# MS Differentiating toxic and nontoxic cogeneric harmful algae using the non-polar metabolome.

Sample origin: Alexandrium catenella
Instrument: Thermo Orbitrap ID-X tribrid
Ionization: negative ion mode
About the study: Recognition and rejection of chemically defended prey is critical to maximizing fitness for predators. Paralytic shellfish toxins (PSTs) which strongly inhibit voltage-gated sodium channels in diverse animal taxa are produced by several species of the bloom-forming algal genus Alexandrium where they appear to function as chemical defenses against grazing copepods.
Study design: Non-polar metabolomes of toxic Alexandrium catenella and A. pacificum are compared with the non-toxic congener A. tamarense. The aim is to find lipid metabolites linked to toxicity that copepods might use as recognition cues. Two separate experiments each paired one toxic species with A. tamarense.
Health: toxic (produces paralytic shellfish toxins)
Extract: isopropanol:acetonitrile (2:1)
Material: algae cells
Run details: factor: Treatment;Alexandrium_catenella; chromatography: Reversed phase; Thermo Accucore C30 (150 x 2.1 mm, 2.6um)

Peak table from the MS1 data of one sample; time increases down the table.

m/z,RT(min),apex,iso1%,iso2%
239.068,1.37,1.5e5,-,-
670.117,1.37,1.5e5,-,-
672.114,1.37,1.0e5,-,-
1229.634,1.37,9.1e4,-,-
510.280,1.38,2.6e5,-,-
699.195,1.38,1.0e5,45,-
355.191,1.38,8.5e4,-,-
373.202,1.39,1.7e5,24,-
558.288,1.40,3.6e5,13,-
833.403,1.40,3.1e5,48,-
667.264,1.40,1.7e5,-,-
493.227,1.40,1.2e5,-,-
1046.627,1.40,1.2e5,63,-
325.238,1.40,1.1e5,-,-
535.273,1.40,8.8e4,-,-
652.297,1.41,1.7e5,-,-
627.211,1.41,1.1e5,40,-
413.182,1.41,1.1e5,-,-
253.093,1.41,8.9e4,-,-
1055.536,1.42,1.6e5,69,-
479.266,1.42,1.3e5,-,-
610.287,1.42,1.1e5,-,-
1016.617,1.43,3.4e5,75,-
1019.559,1.43,1.6e5,61,-
685.239,1.43,1.4e5,32,-
273.187,1.43,1.1e5,-,-
687.281,1.43,8.4e4,-,-
365.269,1.44,1.8e5,-,-
173.436,1.44,1.2e5,-,-
303.197,1.44,8.8e4,-,-
835.467,1.45,1.4e5,32,-
293.213,1.45,9.5e4,-,-
819.457,1.46,2.1e5,45,-
1087.684,1.46,1.6e5,47,53
323.168,1.46,1.2e5,-,-
635.214,1.46,1.1e5,-,-
1051.707,1.47,4.6e5,59,23
683.163,1.47,1.3e5,-,-
170.833,1.48,2.6e5,-,-
279.164,1.48,1.4e5,-,-
200.859,1.48,1.3e5,-,-
1101.717,1.48,9.7e4,-,-
197.808,1.49,5.1e5,-,-
735.336,1.49,1.9e5,38,36
721.365,1.49,1.8e5,-,-
558.327,1.49,1.3e5,-,-
478.272,1.49,1.1e5,-,-
699.359,1.49,1.1e5,-,-
568.963,1.49,9.9e4,-,-
195.811,1.49,3.5e5,-,-
199.805,1.49,2.2e5,-,-
290.185,1.49,1.8e5,-,-
805.326,1.49,1.6e5,51,-
300.067,1.49,1.4e5,-,-
1011.536,1.49,1.3e5,65,-
379.156,1.49,8.4e4,-,-
233.155,1.49,8.3e4,-,-
671.274,1.50,4.6e5,40,-
556.348,1.50,2.1e5,33,-
813.353,1.50,1.4e5,41,-
319.191,1.50,1.4e5,-,-
574.286,1.50,1.3e5,-,-
823.467,1.51,2.8e5,54,16
536.233,1.51,2.1e5,31,-
697.251,1.51,1.5e5,34,-
1206.701,1.51,1.2e5,68,-
508.314,1.51,1.1e5,-,-
370.994,1.51,8.5e4,-,-
643.289,1.52,1.8e5,-,-
291.161,1.52,1.5e5,-,-
688.425,1.52,1.3e5,-,-
636.291,1.53,1.6e5,-,-
376.249,1.54,2.6e5,21,-
539.754,1.54,1.5e5,-,-
405.228,1.54,1.1e5,-,-
414.223,1.54,9.3e4,-,-
490.243,1.55,5.1e5,24,-
422.255,1.55,5.0e5,24,-
1018.632,1.55,3.7e5,61,25
412.226,1.55,2.4e5,-,-
511.292,1.55,1.9e5,-,-
620.313,1.55,1.7e5,31,-
575.324,1.55,1.5e5,-,-
1006.079,1.55,1.2e5,46,-
920.003,1.55,1.2e5,-,-
1055.045,1.55,1.1e5,42,-
481.258,1.56,1.9e5,-,-
401.254,1.56,1.6e5,-,-
560.343,1.56,1.1e5,-,-
1088.620,1.57,1.1e5,58,-
872.536,1.57,1.0e5,-,-
1002.083,1.58,1.5e5,61,109
1035.656,1.58,8.6e4,-,-
353.233,1.59,1.3e5,-,-
574.320,1.60,4.4e5,-,-
343.227,1.60,3.8e5,24,-
341.212,1.60,1.6e5,-,-
383.280,1.61,1.1e5,-,-
553.270,1.61,1.0e5,-,-
479.212,1.61,1.2e5,-,-
